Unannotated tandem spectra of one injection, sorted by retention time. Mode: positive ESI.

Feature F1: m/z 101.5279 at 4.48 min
strong (>30%): 56.9655 79.0183
medium (5-30%): 70.0131 88.0235

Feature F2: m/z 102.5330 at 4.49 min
strong (>30%): 56.9655 79.0184
medium (5-30%): 70.0131 88.0236

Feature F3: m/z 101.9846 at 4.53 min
strong (>30%): 56.9655 79.0184
medium (5-30%): 70.0131 88.0236

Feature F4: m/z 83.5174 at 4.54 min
strong (>30%): 56.0502 72.2269
medium (5-30%): 61.1511 71.9505 78.3155

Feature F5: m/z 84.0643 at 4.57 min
strong (>30%): 56.0502

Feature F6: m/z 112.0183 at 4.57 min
strong (>30%): 56.9655 68.0079 77.0133 89.0023 98.0074
medium (5-30%): 61.0403 70.0657 86.0184 100.0293
weak (<5%): 69.9034 70.9423 74.9561 84.0815

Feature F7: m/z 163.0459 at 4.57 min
strong (>30%): 140.0297 163.0457
medium (5-30%): 80.9455 105.0337 116.9663 122.0190 138.0340 139.9820
weak (<5%): 84.9602 98.9559

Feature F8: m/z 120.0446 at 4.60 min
strong (>30%): 102.0916
medium (5-30%): 92.0497 120.0445

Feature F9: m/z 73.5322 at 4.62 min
strong (>30%): 56.0502 57.0342 70.1832
medium (5-30%): 50.9292 53.8784 54.2526 58.3343 65.2680 65.5410

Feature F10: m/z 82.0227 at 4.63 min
strong (>30%): 56.9655
weak (<5%): 70.0131 73.0428

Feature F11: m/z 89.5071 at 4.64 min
strong (>30%): 61.0291 72.0813
medium (5-30%): 72.0449
weak (<5%): 70.9638

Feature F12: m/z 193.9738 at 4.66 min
strong (>30%): 135.0440
medium (5-30%): 58.0658 107.0493
weak (<5%): 176.0704

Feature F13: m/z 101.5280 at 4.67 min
strong (>30%): 56.9655 79.0183
medium (5-30%): 70.0131 88.0235

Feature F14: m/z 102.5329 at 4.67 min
strong (>30%): 56.9655 79.0184
medium (5-30%): 70.0131 88.0235

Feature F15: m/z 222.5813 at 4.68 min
strong (>30%): 176.9804 199.9964
medium (5-30%): 54.0345 56.9655 103.0069 158.9697 181.9858 184.0279 188.0228 194.9911 202.0386
weak (<5%): 84.9964 121.0172 163.0177 170.0123 171.9914 174.9849 182.0113

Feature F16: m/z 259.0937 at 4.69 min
strong (>30%): 259.0935
medium (5-30%): 84.9601 235.9508
weak (<5%): 56.9654 66.0188 125.0211 199.9956 203.1555 230.9301 234.9553

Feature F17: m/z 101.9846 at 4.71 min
strong (>30%): 56.9655 79.0183
medium (5-30%): 70.0131 88.0235

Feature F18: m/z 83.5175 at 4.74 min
strong (>30%): 56.0502
medium (5-30%): 50.6030 55.3959 65.3087 77.0163 81.2224

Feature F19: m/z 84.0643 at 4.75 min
strong (>30%): 56.0502
weak (<5%): 52.0036 57.0705 63.8964 67.0546

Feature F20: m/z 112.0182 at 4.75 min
strong (>30%): 56.9655 68.0080 77.0133 86.0184 89.0025 98.0074
medium (5-30%): 52.9039 58.9048 61.0402 70.0655 77.0172 97.0097

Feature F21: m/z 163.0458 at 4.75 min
strong (>30%): 140.0297 163.0457
medium (5-30%): 80.9455 105.0339 116.9663 122.0192 138.0342 139.9821
weak (<5%): 56.9655 84.9599

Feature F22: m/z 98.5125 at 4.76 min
strong (>30%): 56.9655
weak (<5%): 70.0657

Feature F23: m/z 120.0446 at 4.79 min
strong (>30%): 102.0917
medium (5-30%): 56.0501 92.0497 120.0445
weak (<5%): 89.9387

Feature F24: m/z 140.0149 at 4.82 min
strong (>30%): 56.9655 74.0969
medium (5-30%): 116.9718
weak (<5%): 57.9353 114.0893 116.9649

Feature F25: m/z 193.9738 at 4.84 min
strong (>30%): 135.0439
medium (5-30%): 58.0658 107.0493

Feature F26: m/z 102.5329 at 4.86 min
strong (>30%): 56.9655 79.0184
medium (5-30%): 70.0131 88.0235

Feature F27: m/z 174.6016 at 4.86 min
strong (>30%): 84.9601 92.9500
medium (5-30%): 56.9654 58.9611 99.0035 99.9871 102.9703 113.9637 122.0193 123.0227 125.9864 130.9973 137.0819 141.9583 148.0882 150.0140 151.0178 163.0928

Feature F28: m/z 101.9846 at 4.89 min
strong (>30%): 56.9655 79.0183
medium (5-30%): 70.0131 88.0235

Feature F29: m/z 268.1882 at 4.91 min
strong (>30%): 250.1769 268.1870
medium (5-30%): 175.1877 234.9517 244.9358
weak (<5%): 54.9138 95.0450 112.8607 120.0888 215.9279

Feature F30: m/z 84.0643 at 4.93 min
strong (>30%): 56.0502

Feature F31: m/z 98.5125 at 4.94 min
strong (>30%): 56.9655

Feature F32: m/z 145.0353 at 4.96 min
strong (>30%): 122.0193
medium (5-30%): 78.9976 97.0079 145.0351
weak (<5%): 60.9871 104.0088 121.9663

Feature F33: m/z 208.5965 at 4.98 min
strong (>30%): 84.9601
medium (5-30%): 56.9655 102.9705 125.9862 143.9967 167.0126
weak (<5%): 83.0860 120.9810

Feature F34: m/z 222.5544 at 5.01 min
strong (>30%): 176.9805 199.9965
medium (5-30%): 56.9655 158.9698 174.9851 181.9858 194.9913
weak (<5%): 97.9917 122.0092

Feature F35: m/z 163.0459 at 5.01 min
strong (>30%): 140.0298 163.0457
medium (5-30%): 80.9457 116.9664 122.0188 138.0339 139.9820
weak (<5%): 84.9602 105.0338

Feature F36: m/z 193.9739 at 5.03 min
strong (>30%): 135.0440
medium (5-30%): 58.0658 107.0494
weak (<5%): 56.9655 176.0704

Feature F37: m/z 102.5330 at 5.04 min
strong (>30%): 56.9655 79.0184
medium (5-30%): 70.0131 88.0236

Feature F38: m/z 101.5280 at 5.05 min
strong (>30%): 56.9655 79.0183
medium (5-30%): 70.0131 88.0236

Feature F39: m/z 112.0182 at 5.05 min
strong (>30%): 56.9655 61.0403 68.0082 77.0133 89.0020 98.0075
medium (5-30%): 86.0186

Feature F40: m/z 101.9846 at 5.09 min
strong (>30%): 56.9655 79.0183
medium (5-30%): 70.0131 88.0235

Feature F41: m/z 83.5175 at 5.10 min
strong (>30%): 56.0502 71.0593
medium (5-30%): 56.5810 70.8066

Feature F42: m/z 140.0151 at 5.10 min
strong (>30%): 56.9655 74.0970
medium (5-30%): 98.9759 114.0891 116.9723 116.9860 134.9965
weak (<5%): 116.9653

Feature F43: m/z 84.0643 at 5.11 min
strong (>30%): 56.0502

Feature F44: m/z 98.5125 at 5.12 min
strong (>30%): 56.9655
weak (<5%): 70.0657

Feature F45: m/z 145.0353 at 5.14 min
strong (>30%): 122.0193
medium (5-30%): 78.9976 97.0079 121.9663 145.0351
weak (<5%): 60.9871 62.9298 84.9601 104.0089

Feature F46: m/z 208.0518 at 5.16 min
strong (>30%): 84.9601
medium (5-30%): 102.9705 125.9862 143.9967 167.0127 184.9692
weak (<5%): 120.9808 162.0074 174.9848

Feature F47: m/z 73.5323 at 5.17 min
strong (>30%): 56.0502 57.0342 70.4315
medium (5-30%): 54.7832 55.0551 66.1185

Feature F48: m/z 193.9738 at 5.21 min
strong (>30%): 135.0440
medium (5-30%): 58.0658 107.0494
weak (<5%): 56.9655 59.0737 91.0547 152.9473 176.0705 192.0331

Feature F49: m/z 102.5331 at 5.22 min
strong (>30%): 56.9655 79.0183
medium (5-30%): 70.0132 88.0236

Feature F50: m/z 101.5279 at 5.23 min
strong (>30%): 56.9655 79.0183
medium (5-30%): 70.0131 88.0235
weak (<5%): 59.0610

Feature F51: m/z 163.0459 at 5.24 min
strong (>30%): 140.0297 163.0457
medium (5-30%): 105.0338 116.9663 122.0191 138.0341 139.9820
weak (<5%): 80.9455 84.9603

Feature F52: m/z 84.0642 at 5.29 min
strong (>30%): 56.0502
weak (<5%): 71.0011 71.0045

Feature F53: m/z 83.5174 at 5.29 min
strong (>30%): 56.0502
medium (5-30%): 70.0620 71.7975

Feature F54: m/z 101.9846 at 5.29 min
strong (>30%): 56.9655 79.0184
medium (5-30%): 70.0131 88.0236

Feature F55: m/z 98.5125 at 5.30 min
strong (>30%): 56.9655
weak (<5%): 70.0658

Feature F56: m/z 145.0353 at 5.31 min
strong (>30%): 122.0193
medium (5-30%): 78.9975 97.0079 121.9663 145.0351
weak (<5%): 60.9871 62.9297 104.0089 140.0296

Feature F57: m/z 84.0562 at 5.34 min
strong (>30%): 56.0502 84.0559

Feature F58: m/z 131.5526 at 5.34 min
strong (>30%): 86.0969 99.0036 122.0193
medium (5-30%): 78.9977 97.0079
weak (<5%): 60.9871 69.0704 80.9932 104.0087

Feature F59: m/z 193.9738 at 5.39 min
strong (>30%): 135.0439
medium (5-30%): 58.0658 107.0494 152.9469 166.0859
weak (<5%): 56.9654 151.0632 170.9574

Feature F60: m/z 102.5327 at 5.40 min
strong (>30%): 56.9655 79.0184
medium (5-30%): 70.0131 88.0236

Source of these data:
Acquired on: Q Exactive Plus
Sample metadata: state: OK; method: C18 reverse phase, positive mode, Q Exactive Plus; setting: city: Binger; extract: methanol/dichloromethane/ethyl acetate/acetonitrile 1:1:1:1; material: backyard soil
Title: Universtiy of Oklahoma USA soils 2019
